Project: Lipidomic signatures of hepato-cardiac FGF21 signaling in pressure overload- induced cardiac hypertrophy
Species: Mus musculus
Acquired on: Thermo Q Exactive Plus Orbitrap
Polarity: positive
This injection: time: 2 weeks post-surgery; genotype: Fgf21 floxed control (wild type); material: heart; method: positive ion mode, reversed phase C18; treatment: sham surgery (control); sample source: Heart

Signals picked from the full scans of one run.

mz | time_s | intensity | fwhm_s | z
302.1954 | 367 | 8.0e4 | 54 | -
316.2111 | 367 | 7.0e4 | 51 | -
171.1852 | 369 | 1.2e6 | 36 | -
798.5044 | 369 | 2.3e5 | 10 | 1
352.2322 | 369 | 1.1e5 | 14 | -
302.3046 | 369 | 8.9e4 | 51 | -
422.2741 | 369 | 6.7e4 | 50 | -
318.1904 | 370 | 1.3e5 | 33 | -
376.2323 | 370 | 1.1e5 | 17 | -
874.6411 | 370 | 1.0e5 | 5 | -
332.2061 | 370 | 1.0e5 | 51 | -
418.2792 | 370 | 9.9e4 | 16 | -
348.2373 | 370 | 9.8e4 | 51 | -
696.4868 | 370 | 9.5e4 | 5 | -
392.2635 | 370 | 9.2e4 | 15 | -
208.1329 | 370 | 9.1e4 | 26 | -
462.3053 | 370 | 8.5e4 | 48 | -
434.2741 | 370 | 8.4e4 | 16 | -
430.3884 | 370 | 7.7e4 | 52 | -
436.3415 | 370 | 7.7e4 | 27 | -
448.2897 | 370 | 7.1e4 | 51 | -
372.2736 | 370 | 7.1e4 | 52 | -
812.5192 | 370 | 7.1e5 | 8 | 1
877.6420 | 370 | 2.0e5 | 5 | 1
907.6523 | 370 | 1.9e5 | 5 | -
814.6048 | 370 | 1.9e5 | 8 | -
838.5715 | 370 | 1.7e5 | 6 | -
290.2682 | 370 | 1.3e5 | 45 | -
390.2479 | 370 | 1.2e5 | 14 | -
834.5005 | 370 | 1.2e5 | 5 | -
339.2886 | 370 | 1.2e5 | 12 | -
388.2685 | 370 | 1.2e5 | 31 | -
167.1176 | 370 | 1.2e5 | 52 | -
360.2373 | 370 | 1.2e5 | 52 | -
334.2214 | 370 | 1.1e5 | 52 | -
176.1278 | 370 | 1.1e5 | 51 | -
320.2061 | 370 | 1.1e5 | 20 | -
378.2478 | 370 | 9.9e4 | 16 | -
420.2584 | 370 | 9.0e4 | 16 | -
306.1904 | 370 | 7.7e4 | 50 | -
390.2842 | 370 | 7.2e4 | 50 | -
891.6590 | 370 | 6.9e4 | 5 | -
746.5122 | 372 | 1.3e6 | 8 | 1
740.5592 | 372 | 7.4e5 | 13 | -
601.5185 | 372 | 7.3e5 | 5 | 1
851.5901 | 372 | 5.0e5 | 4 | 1
893.6372 | 372 | 4.7e5 | 5 | 1
695.4842 | 372 | 3.7e5 | 9 | 2
563.5028 | 372 | 2.3e5 | 7 | -
649.5189 | 372 | 2.2e5 | 5 | -
866.6069 | 372 | 2.0e5 | 5 | -
714.5428 | 372 | 1.8e5 | 8 | -
460.2684 | 372 | 1.6e5 | 20 | -
364.2321 | 372 | 1.6e5 | 18 | -
722.5117 | 372 | 1.5e5 | 4 | -
810.5252 | 372 | 1.5e5 | 5 | -
824.5421 | 372 | 1.2e5 | 8 | -
502.3153 | 372 | 1.2e5 | 14 | -
836.5413 | 372 | 1.2e5 | 5 | -
229.2270 | 372 | 1.1e5 | 13 | -
402.2843 | 372 | 1.0e5 | 51 | -
344.2423 | 372 | 8.9e4 | 49 | -
728.5590 | 372 | 8.0e4 | 11 | -
820.5810 | 374 | 1.5e6 | 10 | 1
385.2727 | 374 | 1.5e6 | 7 | -
766.5743 | 374 | 1.2e6 | 6 | 1
725.5565 | 374 | 9.6e5 | 5 | -
584.2975 | 374 | 9.4e5 | 8 | -
823.5575 | 374 | 7.9e5 | 5 | -
566.2871 | 374 | 6.7e5 | 5 | -
201.7631 | 377 | 1.3e6 | 7 | -
911.5601 | 377 | 1.2e6 | 7 | 1
525.0444 | 377 | 5.0e5 | 7 | -
226.1195 | 379 | 4.1e5 | 11 | -
202.0150 | 379 | 2.3e5 | 12 | -
807.3140 | 381 | 9.8e5 | 10 | -
805.8081 | 381 | 9.5e5 | 7 | 2
716.5582 | 381 | 7.2e5 | 13 | 1
202.0166 | 381 | 4.7e5 | 7 | -
201.5145 | 381 | 4.2e5 | 10 | -
764.5575 | 382 | 1.3e6 | 12 | 1
805.5750 | 382 | 8.0e5 | 8 | -
560.9012 | 382 | 5.0e5 | 11 | 2
425.3202 | 385 | 5.4e5 | 9 | -
637.4778 | 385 | 5.1e5 | 4 | -
224.1275 | 387 | 9.2e5 | 6 | -
718.5176 | 387 | 3.1e5 | 5 | -
578.5219 | 387 | 1.2e5 | 9 | -
386.2760 | 387 | 1.1e5 | 10 | -
820.5832 | 388 | 8.3e5 | 13 | -
817.5899 | 388 | 5.1e5 | 9 | -
419.3146 | 388 | 2.1e5 | 17 | -
195.1222 | 388 | 1.8e5 | 4 | -
164.1431 | 389 | 3.8e5 | 11 | -
440.3572 | 389 | 1.6e5 | 18 | -
204.9744 | 389 | 1.1e5 | 11 | -
204.9803 | 389 | 9.6e4 | 12 | -
290.1591 | 389 | 7.3e4 | 4 | -
577.5181 | 389 | 4.0e5 | 9 | -
163.0749 | 389 | 1.6e5 | 6 | -
